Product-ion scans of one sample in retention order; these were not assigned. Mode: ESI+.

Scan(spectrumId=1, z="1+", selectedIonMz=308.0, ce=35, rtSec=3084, masses=[138.9, 197.8, 206.1, 228.8, 239.9, 248.0, 249.9, 251.8, 266.8, 277.0, 279.7, 289.3, 290.2, 291.2, 299.9, 307.6], heights=[0.1, 0.1, 0.1, 0.1, 0.1, 0.1, 0.1, 0.1, 0.1, 0.1, 0.1, 0.1, 0.2, 0.1, 0.1, 100.0])

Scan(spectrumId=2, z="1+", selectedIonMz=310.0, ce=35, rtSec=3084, masses=[123.9, 126.9, 171.8, 189.0, 201.9, 232.0, 241.7, 251.8, 252.9, 271.0, 279.9, 281.7, 289.4, 290.9, 292.0, 292.9, 309.6], heights=[0.1, 0.1, 0.1, 0.1, 0.1, 0.1, 0.1, 0.1, 0.1, 0.1, 0.1, 0.1, 0.1, 0.1, 0.2, 0.1, 100.0])

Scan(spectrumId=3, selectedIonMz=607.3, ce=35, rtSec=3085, masses=[607.0], heights=[100.0])

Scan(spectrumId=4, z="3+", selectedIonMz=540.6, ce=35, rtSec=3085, masses=[534.7, 535.5, 736.2], heights=[100.0, 4.7, 21.5])

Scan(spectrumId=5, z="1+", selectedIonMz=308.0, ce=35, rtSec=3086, masses=[307.7], heights=[100.0])

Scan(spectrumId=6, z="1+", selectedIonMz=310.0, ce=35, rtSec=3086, masses=[122.9, 153.8, 167.8, 211.8, 233.9, 235.7, 239.9, 250.8, 252.0, 264.0, 267.7, 268.7, 274.7, 279.8, 291.3, 292.1, 309.6], heights=[0.1, 0.1, 0.1, 0.1, 0.1, 0.1, 0.1, 0.1, 0.1, 0.1, 0.3, 0.1, 0.1, 0.1, 0.1, 0.1, 100.0])

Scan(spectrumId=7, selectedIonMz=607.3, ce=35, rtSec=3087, masses=[607.0], heights=[100.0])

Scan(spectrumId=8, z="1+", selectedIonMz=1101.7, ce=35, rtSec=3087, masses=[485.0, 485.9, 608.0, 647.0, 648.0, 665.0, 666.0, 859.7, 892.1, 893.1, 1043.4, 1044.2, 1084.3], heights=[7.6, 9.6, 4.7, 13.3, 17.4, 60.2, 100.0, 4.2, 12.0, 25.8, 11.1, 53.0, 41.5])

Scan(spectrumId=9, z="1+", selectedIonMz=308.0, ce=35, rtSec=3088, masses=[307.7], heights=[100.0])

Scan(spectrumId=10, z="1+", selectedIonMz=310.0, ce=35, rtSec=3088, masses=[241.8, 245.8, 267.7, 268.9, 274.3, 282.0, 289.1, 290.7, 291.9, 309.6], heights=[0.1, 0.1, 0.5, 0.1, 0.1, 0.1, 0.1, 0.1, 0.3, 100.0])

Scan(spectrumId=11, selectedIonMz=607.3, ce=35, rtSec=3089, masses=[607.0], heights=[100.0])

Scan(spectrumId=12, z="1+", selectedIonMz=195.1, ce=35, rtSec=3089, masses=[150.8, 176.8], heights=[47.9, 100.0])

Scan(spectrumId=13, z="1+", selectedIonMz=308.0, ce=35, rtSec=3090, masses=[181.8, 206.8, 229.8, 235.2, 254.9, 265.7, 280.0, 289.7, 290.8, 301.0, 307.7], heights=[0.1, 0.1, 0.1, 0.1, 0.1, 0.4, 0.1, 0.1, 0.1, 0.1, 100.0])

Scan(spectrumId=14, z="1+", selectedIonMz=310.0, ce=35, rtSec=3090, masses=[177.8, 197.9, 224.8, 245.9, 249.8, 251.0, 273.8, 281.9, 283.0, 283.8, 288.2, 294.9, 309.6], heights=[0.1, 0.1, 0.1, 0.1, 0.1, 0.1, 0.1, 0.1, 0.1, 0.1, 0.1, 0.1, 100.0])

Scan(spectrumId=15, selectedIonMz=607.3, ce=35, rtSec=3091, masses=[607.0], heights=[100.0])

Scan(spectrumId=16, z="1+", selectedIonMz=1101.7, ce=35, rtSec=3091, masses=[485.0, 486.0, 608.0, 647.0, 648.0, 665.0, 666.0, 835.1, 860.1, 892.1, 893.1, 1044.1, 1083.7, 1084.4], heights=[6.6, 6.6, 5.1, 13.5, 19.2, 81.3, 100.0, 4.2, 6.5, 18.6, 24.1, 65.4, 7.2, 45.0])

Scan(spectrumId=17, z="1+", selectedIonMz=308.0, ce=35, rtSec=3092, masses=[153.8, 172.9, 176.9, 211.8, 212.9, 226.1, 240.1, 248.7, 255.0, 264.0, 266.8, 280.0, 280.9, 281.9, 289.7, 290.8, 307.6], heights=[0.1, 0.1, 0.1, 0.1, 0.1, 0.1, 0.1, 0.1, 0.1, 0.1, 0.1, 0.1, 0.1, 0.1, 0.1, 0.1, 100.0])

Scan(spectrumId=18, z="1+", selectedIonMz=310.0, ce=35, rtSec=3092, masses=[139.0, 155.8, 160.9, 171.8, 247.8, 251.0, 251.9, 269.9, 281.7, 291.2, 291.8, 293.2, 301.0, 307.9, 309.6], heights=[0.1, 0.1, 0.1, 0.1, 0.1, 0.1, 0.1, 0.1, 0.2, 0.1, 0.1, 0.1, 0.1, 0.1, 100.0])

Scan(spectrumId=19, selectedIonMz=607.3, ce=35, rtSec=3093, masses=[607.0], heights=[100.0])

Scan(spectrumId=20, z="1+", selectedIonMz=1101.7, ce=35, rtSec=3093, masses=[485.0, 486.1, 607.1, 647.0, 648.1, 665.0, 666.0, 860.3, 892.2, 893.2, 971.1, 1043.6, 1044.2, 1084.2], heights=[6.3, 9.2, 4.3, 13.9, 16.6, 64.5, 100.0, 5.9, 12.3, 18.2, 5.1, 15.4, 50.8, 54.2])

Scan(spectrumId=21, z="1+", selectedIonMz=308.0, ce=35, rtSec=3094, masses=[307.7], heights=[100.0])

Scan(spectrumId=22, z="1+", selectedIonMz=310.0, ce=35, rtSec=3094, masses=[218.0, 225.9, 279.7, 281.9, 283.8, 285.7, 292.2, 292.9, 309.6], heights=[0.1, 0.1, 0.1, 0.1, 0.1, 0.1, 0.2, 0.1, 100.0])

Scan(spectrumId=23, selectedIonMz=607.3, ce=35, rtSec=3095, masses=[607.0], heights=[100.0])

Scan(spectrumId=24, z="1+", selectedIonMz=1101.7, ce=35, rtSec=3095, masses=[484.9, 486.0, 647.0, 648.1, 665.0, 666.0, 860.1, 892.0, 893.0, 971.0, 1043.4, 1044.1, 1084.3], heights=[7.6, 5.0, 12.2, 22.0, 71.5, 100.0, 4.4, 12.9, 23.4, 6.0, 7.7, 60.4, 57.8])

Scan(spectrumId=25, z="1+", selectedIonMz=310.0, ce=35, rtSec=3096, masses=[171.9, 182.9, 213.8, 251.9, 266.8, 286.3, 290.0, 291.7, 292.8, 309.6], heights=[0.1, 0.1, 0.1, 0.1, 0.1, 0.1, 0.1, 0.2, 0.1, 100.0])

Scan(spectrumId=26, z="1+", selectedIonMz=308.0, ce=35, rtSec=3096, masses=[237.9, 243.8, 249.9, 265.8, 266.8, 270.9, 272.3, 273.0, 279.8, 287.2, 289.1, 290.1, 291.0, 298.8, 299.9, 307.6], heights=[0.1, 0.1, 0.1, 0.3, 0.1, 0.1, 0.1, 0.1, 0.1, 0.1, 0.1, 0.3, 0.2, 0.1, 0.1, 100.0])

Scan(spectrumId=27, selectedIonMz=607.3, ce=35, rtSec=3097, masses=[607.0], heights=[100.0])

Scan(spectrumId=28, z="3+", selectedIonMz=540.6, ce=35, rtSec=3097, masses=[534.7, 736.3], heights=[100.0, 19.9])

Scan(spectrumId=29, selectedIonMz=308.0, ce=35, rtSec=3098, masses=[248.8, 265.7, 272.1, 272.8, 277.8, 279.7, 290.9, 300.1], heights=[4.9, 100.0, 8.0, 8.0, 7.5, 5.6, 37.6, 15.1])

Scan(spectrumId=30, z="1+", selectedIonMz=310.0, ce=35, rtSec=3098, masses=[191.9, 263.9, 268.8, 273.9, 281.7, 282.9, 291.9, 292.9, 309.6], heights=[0.1, 0.1, 0.1, 0.1, 0.1, 0.1, 0.1, 0.1, 100.0])

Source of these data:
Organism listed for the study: Solanum lycopersicum
Mass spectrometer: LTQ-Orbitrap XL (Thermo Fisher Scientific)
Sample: organism: Solanum lycopersicum; cultivar: Micro-Tom; dev stage: stage 2 fruit; tissue: fruit; ecotype: Micro-Tom
Study: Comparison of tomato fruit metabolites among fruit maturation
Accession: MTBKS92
